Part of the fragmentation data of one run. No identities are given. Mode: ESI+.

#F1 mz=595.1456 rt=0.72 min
Abundant [>50%] | 527.1573
Less abundant [10-50%] | 365.1053, 528.1612
Low abundance [<10%] | 267.0450, 366.1100, 529.1654

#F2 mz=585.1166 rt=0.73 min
Abundant [>50%] | 527.1578
Less abundant [10-50%] | 365.1048, 528.1624
Low abundance [<10%] | 529.1649, 366.1098

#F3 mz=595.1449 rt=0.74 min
Abundant [>50%] | 527.1595
Less abundant [10-50%] | 365.1055, 528.1639
Low abundance [<10%] | 267.0475, 529.1611

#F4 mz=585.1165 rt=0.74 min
Abundant [>50%] | 527.1591
Less abundant [10-50%] | 365.1052, 528.1624
Low abundance [<10%] | 366.1077, 529.1635

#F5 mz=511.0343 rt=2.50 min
Abundant [>50%] | 156.0107, 256.0209
Less abundant [10-50%] | 257.0233
Low abundance [<10%] | 157.0120, 258.0182, 190.0412, 205.0038

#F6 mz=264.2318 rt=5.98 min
Abundant [>50%] | 219.1734, 203.1421
Less abundant [10-50%] | 220.1755
Low abundance [<10%] | 161.1336, 187.1094, 185.1315, 161.0967, 204.1460, 147.1151, 163.1131, 189.1257, 176.1522, 175.1466

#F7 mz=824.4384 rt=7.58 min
Abundant [>50%] | 437.3419
Less abundant [10-50%] | 438.3454, 453.3352
Low abundance [<10%] | 454.3364, 189.1646, 235.1730, 409.3440, 177.0386, 163.1497

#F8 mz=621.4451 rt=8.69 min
Abundant [>50%] | 314.2297, 332.2408
Less abundant [10-50%] | 315.2331
Low abundance [<10%] | 333.2439, 313.2292, 331.2420, 355.2585, 334.2425

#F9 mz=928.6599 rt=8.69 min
Abundant [>50%] | 314.2298, 332.2403
Less abundant [10-50%] | 621.4438, 315.2329
Low abundance [<10%] | 622.4470, 333.2443, 313.2291, 355.2557, 331.2383, 620.4413, 316.2341, 334.2480

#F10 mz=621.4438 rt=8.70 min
Abundant [>50%] | 314.2303, 332.2400
Less abundant [10-50%] | 315.2350, 333.2475
Low abundance [<10%] | 313.2263, 355.2573, 331.2425

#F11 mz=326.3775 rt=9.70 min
Abundant [>50%] | 326.3792, 186.2210
Low abundance [<10%] | 187.2263, 184.2043, 186.1989

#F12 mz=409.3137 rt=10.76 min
Abundant [>50%] | 409.3136
Less abundant [10-50%] | 283.2083, 265.1990
Low abundance [<10%] | 239.1823, 171.1352, 284.2076, 159.0724, 266.2004

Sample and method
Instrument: maXis
Sample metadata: method: positive mode, MS2, maXis; run type: pooled QC
Data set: DOM LCMS Interlab Ring Trial - Lab 10
